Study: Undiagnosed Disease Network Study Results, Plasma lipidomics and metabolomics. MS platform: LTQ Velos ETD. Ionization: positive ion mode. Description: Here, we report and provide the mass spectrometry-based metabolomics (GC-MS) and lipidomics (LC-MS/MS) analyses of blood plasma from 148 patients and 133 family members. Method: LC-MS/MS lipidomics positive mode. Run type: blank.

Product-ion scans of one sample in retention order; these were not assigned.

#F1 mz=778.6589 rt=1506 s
111.0713[6.7] 115.8671[6.4] 121.9192[5.6] 162.1967[6.6] 171.1193[9.3] 209.0127[17.8] 221.0477[58.5] 225.0073[13.4] 227.0240[11.0] 237.0430[100.0] 239.0581[49.6] 253.0376[62.2] 255.0535[14.7] 271.0478[16.1] 296.8586[6.3] 326.9525[7.5] 440.3626[6.8] 475.1894[6.7] 475.7393[6.0] 538.4370[6.7] 595.5034[6.8] 605.1332[7.6]

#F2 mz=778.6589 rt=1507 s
731.4500[6.0] 743.5668[100.0] 760.6124[9.8] 761.5956[17.2]

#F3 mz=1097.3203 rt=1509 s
307.9968[20.1] 769.6789[19.6] 854.6882[18.9] 903.4376[19.9] 921.7809[24.3] 932.7717[15.5] 950.1965[44.7] 993.9786[27.2] 997.2114[21.4] 1002.7722[17.1] 1007.1457[19.7] 1009.1358[46.5] 1009.7886[38.2] 1035.1121[38.4] 1036.6781[37.1] 1040.1306[15.4] 1056.9093[16.1] 1076.8361[50.6] 1077.9545[33.4] 1078.9093[100.0] 1079.7732[79.1] 1080.4464[23.5]

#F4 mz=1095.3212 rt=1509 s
375.1039[10.2] 853.7128[11.8] 963.7930[10.3] 979.7755[11.9] 992.9291[12.0] 994.8633[10.5] 1000.7888[9.4] 1006.8378[10.0] 1007.9788[10.4] 1010.6387[12.3] 1034.1694[27.0] 1035.5752[31.3] 1050.3345[10.2] 1051.0363[14.9] 1051.8892[18.3] 1065.7987[21.4] 1074.7793[24.7] 1075.8990[30.7] 1076.9319[69.3] 1077.7667[100.0] 1078.5198[13.2] 1085.7599[12.7]

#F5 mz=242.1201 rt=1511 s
120.9766[3.6] 123.1650[3.3] 143.1629[9.7] 154.0450[3.6] 155.9387[9.1] 164.0887[3.9] 169.0662[11.4] 172.1012[6.9] 174.1406[3.8] 180.9398[10.7] 182.0519[100.0] 183.0252[16.6] 183.9832[3.0] 196.2104[9.3] 199.1862[4.7] 200.1055[19.0] 206.1421[8.4] 214.1812[3.4] 223.1992[13.0] 224.1161[50.8] 225.1964[27.0]

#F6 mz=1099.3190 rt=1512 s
415.2308[14.8] 610.3795[9.4] 612.7016[11.1] 824.5892[10.1] 854.8459[12.0] 939.9246[9.8] 969.8410[14.8] 992.9457[10.9] 1010.9167[15.9] 1013.8924[14.0] 1024.9502[9.8] 1036.9376[13.2] 1038.8105[66.6] 1039.8450[52.4] 1041.0449[12.0] 1041.8607[14.4] 1053.4187[32.1] 1062.8799[21.5] 1064.4248[10.9] 1068.2881[11.1] 1080.8385[100.0] 1081.9728[70.4]

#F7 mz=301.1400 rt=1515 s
69.0169[4.5] 109.9337[10.7] 115.0977[10.1] 122.0038[9.5] 123.8506[5.6] 137.0135[4.3] 138.9771[4.0] 142.1447[12.6] 153.1839[7.2] 158.9643[6.9] 179.1724[6.3] 237.0346[4.2] 238.1457[9.6] 241.0775[32.5] 245.1798[61.0] 255.1671[27.3] 257.0795[3.7] 259.1192[7.0] 269.0127[5.6] 273.8097[12.8] 283.1217[100.0] 284.0308[21.8]

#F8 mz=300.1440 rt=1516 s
96.0393[4.2] 123.0220[10.4] 177.1802[7.0] 180.0346[3.7] 186.1096[5.5] 193.2045[3.7] 205.2557[11.9] 213.1716[13.1] 226.1846[10.4] 240.0493[22.8] 242.1625[3.9] 245.1937[5.2] 258.0774[13.4] 265.2541[9.8] 282.1616[100.0] 283.1042[78.8]

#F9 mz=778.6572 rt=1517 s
103.0162[8.7] 106.0658[12.1] 139.8311[7.3] 179.0349[7.9] 209.0118[26.0] 221.0482[59.4] 225.0069[11.8] 237.0431[100.0] 239.0591[67.0] 253.0373[49.0] 255.0535[22.3] 257.0417[10.4] 271.0483[22.4] 323.3188[10.0] 377.3052[9.2] 396.8949[8.0] 413.1312[8.8] 463.2095[8.3] 648.3981[8.6] 740.8508[9.4] 770.9755[10.8]

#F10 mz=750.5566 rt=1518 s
102.1275[85.6] 115.0771[70.3] 179.8543[75.5] 214.0519[72.2] 255.8773[74.6] 278.7670[66.3] 327.1848[70.7] 327.7719[67.4] 358.1483[94.1] 434.5333[78.7] 497.2065[100.0] 619.8613[75.7]

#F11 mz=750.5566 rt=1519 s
370.1838[12.3] 494.4673[13.2] 501.5079[11.9] 582.2973[11.7] 618.7592[26.9] 619.8808[12.9] 620.5473[17.0] 645.6043[13.0] 661.9277[16.5] 663.5988[24.9] 665.5489[24.8] 689.2869[15.7] 690.4847[32.8] 691.4839[14.0] 692.6495[60.8] 714.3463[22.6] 715.6977[100.0] 728.7685[13.3] 731.8538[37.6] 732.6989[97.3] 733.5889[85.0] 742.1746[17.8]

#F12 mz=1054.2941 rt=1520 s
147.0654[28.0] 149.0447[89.3] 221.0841[100.0] 222.0847[21.2] 225.0428[68.5] 226.0406[15.9] 239.0948[32.0] 266.9978[17.3] 281.0510[97.2] 282.0508[29.9] 285.0099[37.5] 299.0614[68.2] 300.0615[23.2] 341.0170[66.2] 342.0200[19.7] 355.0690[83.9] 356.0695[49.6] 359.0298[33.3] 360.0286[22.9] 400.9849[15.8] 415.0371[35.6] 416.0397[21.3]

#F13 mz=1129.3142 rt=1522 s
149.0447[80.2] 207.0322[27.3] 221.0842[100.0] 222.0852[16.9] 225.0430[69.6] 239.0948[33.7] 266.9991[21.8] 281.0513[71.9] 282.0509[18.3] 283.0484[17.1] 285.0096[42.4] 299.0619[54.8] 300.0627[20.2] 341.0173[68.7] 342.0173[28.8] 355.0698[77.1] 356.0712[33.5] 357.0671[26.9] 359.0281[46.4] 360.0310[16.6] 400.9834[17.5] 415.0372[21.9]

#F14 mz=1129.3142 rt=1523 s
147.0655[16.7] 149.0448[73.6] 207.0321[17.7] 221.0842[100.0] 222.0856[18.0] 225.0427[66.7] 239.0949[29.7] 266.9989[21.7] 281.0509[86.4] 282.0520[22.4] 285.0093[47.4] 299.0611[52.8] 300.0611[17.8] 341.0176[70.8] 342.0182[36.9] 355.0697[77.3] 356.0705[35.7] 359.0283[52.5] 360.0284[20.7] 400.9832[17.4] 415.0361[26.8] 429.0880[16.7]

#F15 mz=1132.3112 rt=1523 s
149.0448[99.9] 221.0842[100.0] 222.0845[28.0] 223.0804[32.3] 225.0431[68.1] 227.0398[26.8] 239.0949[28.1] 281.0509[71.3] 282.0516[35.3] 283.0478[39.0] 285.0090[44.8] 299.0624[53.4] 300.0612[23.4] 301.0580[35.1] 341.0167[60.4] 342.0183[38.1] 343.0150[51.6] 355.0701[65.6] 356.0703[47.2] 357.0670[55.4] 359.0294[34.8] 361.0253[38.9]

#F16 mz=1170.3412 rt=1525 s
375.3584[7.4] 445.3779[23.3] 528.2674[19.2] 638.3688[17.3] 823.7929[23.6] 835.7867[61.1] 896.3030[45.1] 927.4288[99.8] 1121.9788[100.0] 1135.2306[34.9]

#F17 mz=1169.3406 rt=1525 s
834.6413[71.0] 963.0818[67.8] 1037.7743[22.7] 1038.8013[66.7] 1048.4641[43.1] 1060.0204[53.2] 1067.0540[62.4] 1076.0713[96.7] 1079.7657[50.9] 1083.2205[97.3] 1112.0179[34.0] 1123.9584[75.7] 1134.7988[95.7] 1150.7841[91.5] 1151.9183[100.0]

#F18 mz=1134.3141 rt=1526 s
149.0448[93.2] 151.0413[28.0] 221.0847[100.0] 222.0851[46.5] 223.0808[48.9] 225.0429[63.2] 227.0401[39.7] 281.0511[56.5] 282.0517[34.3] 283.0475[59.3] 287.0080[33.6] 299.0626[34.1] 301.0586[41.8] 341.0179[42.1] 342.0181[28.4] 343.0152[59.2] 355.0699[38.5] 356.0693[32.2] 357.0681[64.9] 358.0695[34.8] 359.0331[30.4] 361.0279[47.8]

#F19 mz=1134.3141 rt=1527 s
266.9360[20.4] 268.9496[18.7] 281.0952[34.8] 282.0533[21.8] 283.0335[33.5] 326.9218[18.3] 341.0363[22.7] 342.1041[20.5] 342.9979[45.1] 344.0017[17.8] 355.0610[50.7] 356.0380[57.7] 357.1149[100.0] 358.0727[53.6] 359.0595[38.5] 429.0811[43.5] 430.0287[50.3] 431.0474[90.8] 432.0533[72.8] 433.0646[48.4] 505.1151[26.4] 507.1257[18.7]

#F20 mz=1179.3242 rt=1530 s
560.1400[8.1] 845.7792[12.3] 861.4496[8.4] 908.0226[13.1] 980.8244[9.1] 1043.4338[9.3] 1046.0710[16.9] 1074.9952[7.7] 1075.7881[9.0] 1089.8354[9.4] 1090.9122[18.0] 1091.8314[14.6] 1114.9005[9.2] 1118.0892[8.6] 1119.0023[37.7] 1119.7931[29.3] 1121.0402[27.1] 1133.0338[8.7] 1149.6942[10.4] 1151.4563[8.0] 1161.0718[100.0] 1161.9559[36.2]

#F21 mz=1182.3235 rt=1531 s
598.5586[6.7] 711.6401[7.2] 851.9576[9.4] 908.0457[6.7] 937.9791[17.9] 999.6612[6.6] 1063.8623[9.8] 1078.1431[7.3] 1093.9805[8.3] 1120.3467[8.5] 1122.0616[47.6] 1123.7084[7.8] 1124.6417[14.5] 1127.7228[6.5] 1129.6753[8.6] 1136.1411[8.8] 1136.7854[8.0] 1143.8837[7.9] 1146.8220[9.9] 1150.6267[15.7] 1163.6968[71.5] 1164.8588[100.0]

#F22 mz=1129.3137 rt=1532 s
147.0657[19.7] 149.0449[78.1] 207.0316[16.6] 221.0842[100.0] 222.0844[18.2] 225.0428[70.8] 239.0945[27.7] 266.9984[21.7] 281.0513[83.4] 282.0518[19.7] 285.0095[45.1] 299.0611[57.8] 341.0179[68.6] 342.0197[25.4] 344.9774[13.9] 355.0701[81.6] 356.0707[40.4] 359.0286[59.3] 360.0293[13.8] 400.9836[23.4] 401.9842[16.8] 416.0401[14.6]

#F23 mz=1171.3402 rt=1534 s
588.4459[17.0] 605.7535[12.3] 616.7571[11.2] 619.5921[12.8] 768.8643[10.7] 851.3506[11.0] 866.8311[28.4] 867.8645[11.9] 919.4579[44.7] 955.0376[15.7] 1001.6409[21.9] 1025.1134[11.2] 1040.8254[31.2] 1041.6960[14.5] 1065.4373[12.9] 1071.6910[13.2] 1086.6301[26.8] 1111.2620[30.5] 1114.7704[36.2] 1128.5757[19.7] 1152.7975[100.0] 1153.6659[85.6]

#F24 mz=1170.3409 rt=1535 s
717.6151[10.2] 895.7211[26.0] 913.4392[11.2] 937.7415[12.1] 983.7986[12.9] 998.3519[9.8] 1053.9482[12.2] 1055.9097[13.8] 1077.8649[9.9] 1086.1989[14.3] 1092.5703[10.0] 1105.5786[9.4] 1110.0505[21.3] 1121.9127[15.6] 1124.0599[16.1] 1125.9403[13.4] 1126.7677[20.7] 1134.0072[26.8] 1136.2303[15.8] 1138.9448[13.1] 1151.7719[100.0] 1152.8408[85.6]

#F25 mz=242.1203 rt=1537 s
97.1318[3.9] 154.9960[3.0] 169.1752[6.8] 182.0411[100.0] 183.0637[19.7] 184.0966[4.3] 196.1481[8.6] 199.0284[7.0] 200.1738[14.8] 200.8816[3.6] 206.0714[4.2] 224.1822[53.3] 225.2388[15.8]

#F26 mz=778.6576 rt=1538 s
120.0765[6.0] 171.1195[7.0] 193.0149[10.9] 205.8154[6.6] 209.0121[23.2] 216.1559[6.5] 221.0479[69.2] 225.0050[12.6] 227.0212[14.0] 237.0426[100.0] 239.0588[64.9] 253.0374[49.9] 255.0527[21.7] 271.0489[21.6] 283.0389[8.0] 366.8254[6.8] 404.3481[7.7] 491.3425[12.5] 542.4404[7.3] 586.1860[5.7] 625.2800[6.4] 760.4650[6.5]

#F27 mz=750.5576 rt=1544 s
451.4175[12.2] 479.4382[20.3] 493.4373[18.2] 507.4330[32.4] 535.2365[19.1] 549.3388[15.8] 561.4150[12.8] 663.5042[30.8] 665.2422[27.7] 687.5452[12.5] 689.4949[11.7] 690.5023[62.9] 691.9843[50.1] 694.2400[13.0] 702.6128[16.0] 704.0048[11.7] 714.5760[31.6] 715.4373[87.3] 731.6890[25.7] 732.6762[100.0] 733.5318[49.8] 741.2321[13.0]

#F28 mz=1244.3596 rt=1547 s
909.9582[35.7] 939.9651[100.0] 992.4341[74.8] 1110.9734[16.1] 1111.9460[52.8] 1186.2222[91.5] 1203.3787[16.7] 1210.8547[14.8] 1226.0518[57.8] 1226.9240[80.0]

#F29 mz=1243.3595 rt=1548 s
772.9045[8.3] 797.9061[7.1] 823.6033[5.2] 825.7399[12.1] 850.1023[4.3] 852.2162[5.4] 875.4100[5.8] 1068.0267[16.1] 1097.0515[7.3] 1111.7615[15.8] 1164.9790[12.7] 1181.0780[4.9] 1184.8258[18.5] 1188.7821[19.7] 1190.6975[15.8] 1196.0424[7.9] 1207.1761[4.5] 1208.1035[4.3] 1216.4205[9.1] 1223.9381[15.3] 1224.9523[75.4] 1225.9705[100.0]

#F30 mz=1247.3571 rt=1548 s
326.3661[33.3] 334.4161[42.2] 523.1000[16.7] 550.2831[25.1] 908.8095[9.7] 935.2384[21.4] 1020.8226[21.0] 1025.0934[12.1] 1034.0663[24.3] 1039.6136[5.6] 1095.1367[29.5] 1157.9487[29.6] 1159.3350[12.3] 1187.2650[19.5] 1210.0291[61.7] 1211.9956[97.4] 1215.0691[27.3] 1223.9586[24.7] 1228.9508[100.0] 1229.9586[18.4]

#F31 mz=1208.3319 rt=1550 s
280.9348[35.4] 281.9828[29.5] 282.9694[40.2] 284.9006[19.6] 326.9498[25.6] 341.0346[17.4] 342.0519[17.5] 342.9111[31.2] 354.9419[34.0] 355.9588[46.8] 357.0217[76.6] 358.0720[21.9] 361.0669[22.5] 429.0579[56.9] 430.0739[57.4] 431.1105[100.0] 431.9714[79.4] 433.0735[54.5] 505.1542[46.1] 506.1180[30.9] 507.0133[26.6] 1191.1831[17.5]

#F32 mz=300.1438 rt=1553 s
90.0254[4.9] 92.8945[14.3] 97.1052[10.4] 114.1060[15.5] 132.8942[25.2] 157.0383[16.6] 168.1012[4.0] 181.0909[20.4] 189.1054[3.8] 210.0886[3.9] 211.1149[14.2] 240.1210[41.0] 241.2994[34.4] 242.1877[11.0] 253.2710[6.9] 258.1238[20.3] 259.0722[7.0] 264.2042[39.4] 271.0201[7.8] 281.2848[21.4] 282.1581[52.6] 283.1547[100.0]

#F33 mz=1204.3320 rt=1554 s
281.0635[44.2] 282.0908[9.6] 298.8602[14.7] 325.0080[18.2] 326.9196[15.1] 341.0912[41.2] 342.0378[19.4] 343.0684[19.4] 355.0411[67.6] 356.1542[11.0] 357.0818[24.0] 359.0118[14.3] 415.0916[13.1] 429.1666[100.0] 430.1361[36.5] 431.1651[39.5] 503.1700[57.3] 504.1063[17.0] 504.9898[17.2] 594.3811[9.6] 1171.2158[12.8] 1186.2020[15.0]

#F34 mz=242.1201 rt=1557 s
169.0811[9.3] 170.0526[3.4] 179.9991[5.7] 181.9442[100.0] 183.1244[17.1] 184.1037[5.0] 195.2144[4.2] 196.1065[7.1] 200.1413[12.5] 206.2014[4.4] 214.1700[3.7] 223.9670[27.7] 225.2087[13.4]

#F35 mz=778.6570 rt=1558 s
193.0203[7.8] 209.0121[17.7] 221.0483[70.8] 225.0067[8.3] 227.0226[15.0] 237.0428[100.0] 239.0585[60.5] 243.0161[15.7] 253.0379[53.2] 255.0530[18.0] 271.0477[24.0] 348.1692[5.1] 348.9442[5.9] 366.3595[5.4] 491.3400[6.4] 544.6210[6.2] 619.6293[5.9] 652.3063[5.6] 675.2047[5.3]

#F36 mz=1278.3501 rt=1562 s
266.9581[10.4] 281.0093[40.5] 282.0156[13.6] 283.0031[8.5] 298.9984[6.2] 324.9541[14.4] 326.9431[12.7] 340.9902[37.7] 341.9839[14.6] 342.9765[10.6] 355.0327[100.0] 356.0398[42.4] 357.0184[27.8] 358.8654[6.1] 414.9774[8.4] 429.0445[87.0] 430.0477[44.6] 431.0384[34.2] 503.0463[45.2] 504.0597[27.2] 505.0579[24.9] 1245.0305[6.2]

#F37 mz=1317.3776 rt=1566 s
770.6810[6.0] 983.5309[8.7] 1055.0245[7.0] 1087.4487[14.8] 1089.1844[18.5] 1093.3424[16.6] 1112.3315[26.2] 1147.4006[8.6] 1168.9590[30.3] 1171.9520[39.8] 1204.0452[11.8] 1220.6034[15.2] 1232.7898[51.5] 1255.3176[24.4] 1262.9447[29.8] 1264.7585[23.9] 1267.4584[20.3] 1278.9471[14.1] 1299.0963[100.0] 1299.8049[51.2] 1300.4445[25.8] 1315.7017[8.1]

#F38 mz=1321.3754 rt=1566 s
387.2453[14.6] 472.2297[42.4] 585.4435[20.9] 669.1350[12.0] 884.8072[71.1] 971.6686[11.8] 994.7169[65.7] 1049.2179[81.8] 1131.1334[45.5] 1200.7330[32.0] 1236.4841[43.2] 1261.0771[56.4] 1285.1421[47.7] 1302.9806[100.0] 1303.9534[53.5]

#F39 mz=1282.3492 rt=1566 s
267.0335[17.5] 281.1038[31.2] 282.1029[27.2] 283.0258[42.0] 341.0577[27.7] 342.0809[16.1] 343.0657[37.1] 355.0499[50.6] 356.0373[74.3] 357.0039[100.0] 358.0260[41.2] 359.0901[23.5] 429.1078[38.4] 430.0340[50.1] 431.0559[86.3] 432.1101[43.2] 433.1050[24.5] 503.1678[18.0] 504.0869[24.2] 505.0465[51.3] 506.1228[19.8] 507.0891[22.3]

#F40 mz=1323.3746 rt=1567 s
357.2567[21.5] 397.2562[22.2] 974.8738[39.5] 989.1579[27.2] 996.7642[21.7] 1043.7122[21.6] 1062.9655[21.8] 1069.6074[67.8] 1134.1632[100.0] 1176.7762[31.9] 1189.4204[69.7] 1191.0031[64.9] 1194.0518[28.2] 1230.3584[33.4] 1239.8260[32.1] 1263.0688[71.0] 1266.7214[20.3] 1272.0371[24.8] 1285.9241[38.2] 1287.5698[28.2] 1305.0825[32.1] 1306.0037[90.8]

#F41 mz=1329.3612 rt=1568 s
517.1201[34.8] 968.0761[34.5] 1002.9539[33.1] 1037.7001[37.6] 1052.0929[26.1] 1061.5930[71.2] 1142.1000[27.3] 1197.2637[51.7] 1229.5214[36.6] 1230.8280[25.2] 1238.9379[26.9] 1244.8318[41.6] 1252.3645[31.7] 1270.0540[33.0] 1279.1685[33.9] 1283.2601[29.6] 1291.7242[53.1] 1300.6506[43.7] 1301.4675[36.6] 1310.9242[53.6] 1311.5406[100.0] 1312.3187[39.9]

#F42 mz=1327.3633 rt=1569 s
517.0330[25.5] 803.4863[26.0] 922.5890[19.1] 977.0039[22.7] 1023.3283[17.7] 1025.6949[21.3] 1107.8535[18.6] 1166.9492[17.7] 1179.5073[24.7] 1182.7513[20.8] 1236.9801[25.7] 1239.0309[18.5] 1263.7375[21.4] 1267.0468[100.0] 1267.9703[17.2] 1269.0010[60.4] 1270.8978[20.9] 1278.5452[32.2] 1292.1611[23.4] 1297.0233[78.7] 1308.7611[79.3] 1309.6970[89.4]

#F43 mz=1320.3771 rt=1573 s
839.9647[13.8] 912.8031[16.2] 1007.8826[15.4] 1118.2507[14.6] 1123.5498[18.3] 1144.0497[15.4] 1169.8488[15.0] 1184.7313[13.3] 1187.6241[14.7] 1225.0592[13.9] 1246.1515[13.4] 1256.5714[18.2] 1257.9740[21.8] 1260.3840[48.7] 1261.9537[30.1] 1270.0811[24.4] 1270.7977[19.4] 1279.0670[14.0] 1284.6871[35.5] 1302.1560[100.0] 1302.9884[51.4] 1310.8107[22.0]

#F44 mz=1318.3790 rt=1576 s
357.4300[7.6] 978.4889[8.9] 1109.2859[8.5] 1134.1086[10.6] 1186.4545[7.4] 1187.0735[11.4] 1188.0231[11.9] 1204.1851[10.6] 1230.1302[8.3] 1231.2965[7.0] 1244.2379[15.8] 1258.2777[21.5] 1259.4229[12.5] 1260.4043[11.5] 1268.9939[9.3] 1272.9847[15.0] 1275.1163[11.8] 1282.9124[9.9] 1297.8552[7.3] 1300.0430[55.3] 1301.0620[100.0] 1302.0084[11.6]

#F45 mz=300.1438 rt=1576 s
105.1131[4.4] 114.9966[9.2] 138.0969[8.8] 147.0242[17.9] 168.0351[23.8] 183.1061[13.2] 186.0303[11.5] 195.0188[9.2] 217.0313[7.3] 229.0986[4.9] 240.0370[36.7] 242.0616[20.5] 255.1051[18.0] 258.2031[60.0] 259.0638[4.8] 268.3264[7.8] 271.8816[7.9] 283.2127[100.0] 283.8672[21.7]

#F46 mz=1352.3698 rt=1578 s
281.0559[22.2] 281.9731[6.5] 324.9171[17.7] 325.9407[7.2] 326.9162[10.7] 340.9640[45.6] 341.9211[13.6] 343.0028[13.0] 354.9832[98.1] 355.9955[32.7] 356.9700[24.0] 358.8844[8.0] 369.1230[4.4] 415.0069[9.5] 429.0137[100.0] 430.0171[45.3] 431.0229[35.0] 503.1660[36.0] 504.0816[21.4] 505.1121[20.1] 577.0322[6.5] 1318.5985[10.0]

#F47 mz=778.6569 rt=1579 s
100.9077[4.3] 123.1161[5.1] 148.0866[4.2] 171.1204[5.4] 193.0169[13.2] 209.0117[24.1] 221.0479[61.9] 225.0067[23.0] 227.0222[16.1] 233.1251[4.2] 237.0429[100.0] 237.9894[4.6] 239.0584[65.3] 243.0167[7.1] 253.0376[52.2] 255.0537[19.0] 271.0482[28.0] 507.4421[14.7] 550.8478[4.0] 599.2033[5.0] 673.8228[5.1] 712.8752[4.5]

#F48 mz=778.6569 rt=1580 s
731.4763[6.2] 743.4847[100.0] 760.7499[10.6] 761.5416[16.1]

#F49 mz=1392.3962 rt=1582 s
670.8441[12.9] 1206.1584[4.7] 1221.2476[8.4] 1314.1687[19.6] 1325.9478[5.4] 1326.6814[27.8] 1334.0509[13.9] 1347.0336[14.4] 1355.1504[6.4] 1373.8911[100.0] 1382.4869[45.1]

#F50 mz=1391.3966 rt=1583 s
328.9583[23.0] 559.3160[4.9] 573.6466[34.2] 959.0765[29.3] 1028.5737[31.3] 1165.0095[14.2] 1179.1052[23.9] 1289.9513[38.6] 1295.9729[23.7] 1326.2142[100.0] 1330.1521[71.2] 1331.1318[26.0] 1373.7515[47.1]

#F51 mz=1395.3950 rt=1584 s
562.4353[39.4] 650.6718[18.4] 774.0428[15.5] 867.7568[21.3] 969.8115[13.4] 1067.2684[21.0] 1143.9276[43.8] 1179.0582[17.4] 1207.2126[26.9] 1215.7772[27.6] 1221.2498[14.0] 1274.4510[17.3] 1276.2871[24.6] 1304.9514[43.5] 1326.6227[27.2] 1333.2924[16.0] 1335.0458[13.8] 1336.0615[22.8] 1345.0596[37.9] 1345.8646[25.2] 1360.1743[35.8] 1377.3226[100.0]

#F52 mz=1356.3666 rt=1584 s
147.0648[53.8] 149.0449[100.0] 149.9036[44.2] 206.2470[57.9] 221.0848[78.0] 222.0885[56.2] 225.0426[89.5] 261.7996[43.9] 275.9928[45.1] 281.0504[74.2] 283.0506[50.6] 355.0687[69.2] 359.0284[69.6] 425.3507[44.7] 544.4395[49.3] 575.1847[45.6] 691.5050[48.0] 823.7292[58.4] 1132.2251[48.9] 1145.3999[49.5] 1177.5719[52.4] 1317.2178[43.5]

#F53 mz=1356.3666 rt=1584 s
284.0470[16.4] 326.0457[19.5] 341.1537[24.0] 342.0671[23.0] 343.0880[18.9] 345.2099[19.4] 355.0579[50.6] 356.2059[47.1] 357.1649[100.0] 358.1549[30.6] 359.0974[20.1] 419.1012[25.4] 429.0306[46.9] 430.2175[49.9] 431.0932[60.6] 432.0576[30.9] 433.2367[23.6] 503.1803[14.8] 505.1086[29.4] 506.0179[23.9] 507.1832[19.6] 1338.6997[17.9]

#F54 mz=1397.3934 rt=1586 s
361.1153[38.6] 363.1115[35.5] 587.5494[42.6] 675.2058[74.8] 1045.8796[39.6] 1108.9373[35.2] 1143.9427[59.8] 1144.7797[61.4] 1145.9832[77.4] 1212.9688[28.5] 1256.7968[51.8] 1282.7833[33.5] 1310.2405[31.0] 1323.9381[56.5] 1328.7888[27.2] 1337.1479[81.3] 1338.0787[31.7] 1343.6768[50.3] 1354.7615[58.3] 1361.3440[31.7] 1379.0520[85.3] 1380.0292[100.0]

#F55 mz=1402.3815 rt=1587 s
995.6946[36.9] 1003.5144[40.6] 1010.0178[27.9] 1014.9531[29.0] 1016.6018[48.6] 1031.6846[28.1] 1068.0399[48.0] 1136.2638[36.0] 1220.0463[48.6] 1242.3494[27.5] 1249.2010[54.6] 1260.3701[34.9] 1270.1973[28.9] 1275.1335[58.7] 1314.2292[63.4] 1317.1077[29.3] 1318.0724[52.2] 1342.0863[40.6] 1343.7836[27.5] 1356.1726[50.7] 1384.0051[100.0] 1384.9027[67.0]

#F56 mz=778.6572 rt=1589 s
109.1005[5.5] 121.1017[5.1] 135.1176[4.9] 180.9809[5.5] 193.0161[7.8] 209.0115[26.2] 211.0262[6.0] 221.0480[76.0] 225.0062[21.2] 227.0225[14.4] 237.0430[100.0] 239.0586[61.9] 243.0164[6.3] 253.0381[48.7] 255.0537[17.5] 257.2261[4.6] 271.0489[21.1] 380.8491[4.0] 438.2299[4.4] 482.4538[4.1] 507.4402[9.8] 535.7523[4.6]

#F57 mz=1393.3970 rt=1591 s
1060.0211[14.1] 1108.1378[11.7] 1110.0684[14.6] 1119.2322[16.9] 1167.9801[13.2] 1202.8085[9.9] 1262.1320[14.5] 1304.3204[15.1] 1305.5496[12.2] 1308.6302[10.7] 1315.4193[10.2] 1328.3322[16.4] 1333.1777[16.9] 1336.0828[16.8] 1340.9421[10.1] 1349.1305[9.7] 1357.0275[10.7] 1358.0966[14.5] 1360.8210[17.8] 1374.9440[58.6] 1376.0162[100.0] 1379.1968[13.6]

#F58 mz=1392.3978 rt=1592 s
589.1753[8.2] 745.2966[13.1] 757.5074[7.8] 864.9000[16.9] 994.1749[8.0] 1058.6588[8.2] 1080.4282[13.7] 1164.1038[13.6] 1256.1309[13.3] 1259.9476[15.1] 1262.0710[8.5] 1275.4172[11.4] 1288.1801[8.9] 1291.2228[15.3] 1293.0450[8.6] 1331.1420[21.2] 1332.2126[39.6] 1345.8920[17.6] 1356.9622[12.5] 1373.8317[100.0] 1375.0323[83.2] 1376.7845[9.1]

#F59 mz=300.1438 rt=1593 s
96.9853[5.0] 126.9949[5.4] 128.0732[39.3] 140.1190[22.4] 153.1954[12.5] 164.1874[16.2] 173.2033[5.0] 201.0921[4.9] 212.0955[14.8] 216.2742[17.9] 227.1812[24.9] 236.2912[28.6] 240.1527[100.0] 241.1242[11.6] 258.1852[12.5] 259.1034[10.6] 264.2487[30.3] 266.2455[6.0] 281.3513[33.4] 282.2516[76.3] 283.2882[54.0] 285.9336[12.4]

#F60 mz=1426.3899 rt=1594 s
324.8979[18.2] 325.8932[7.9] 326.8839[15.1] 340.9377[40.0] 341.9320[14.3] 342.9373[9.9] 354.9581[80.8] 355.9727[31.9] 356.9670[16.5] 358.9031[4.9] 369.0926[8.8] 415.0082[11.2] 416.0324[4.4] 428.9702[100.0] 429.9813[43.4] 430.9973[28.0] 503.0469[38.9] 504.0369[21.9] 505.0154[17.8] 577.0901[4.0] 1393.1508[3.6] 1408.0233[7.9]

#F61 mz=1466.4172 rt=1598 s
1197.7218[49.9] 1264.3579[53.7] 1393.4109[48.6] 1403.1873[13.6] 1404.2760[31.4] 1405.7100[61.1] 1416.1177[100.0] 1434.0283[67.7] 1450.3995[78.5]

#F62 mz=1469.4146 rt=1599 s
1206.3834[100.0] 1207.4281[80.1] 1328.0894[84.3] 1379.8177[69.2] 1403.1273[14.1] 1406.9741[91.1] 1409.8041[28.1] 1422.1604[83.3]

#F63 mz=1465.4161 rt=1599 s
1024.7786[82.6] 1118.1189[26.3] 1137.3944[17.1] 1248.9347[89.7] 1362.9049[8.4] 1405.2776[54.0] 1406.0013[52.4] 1406.8771[34.5] 1424.1527[47.9] 1446.8636[100.0] 1448.1416[60.0] 1451.1837[18.2] 1452.0079[9.3]
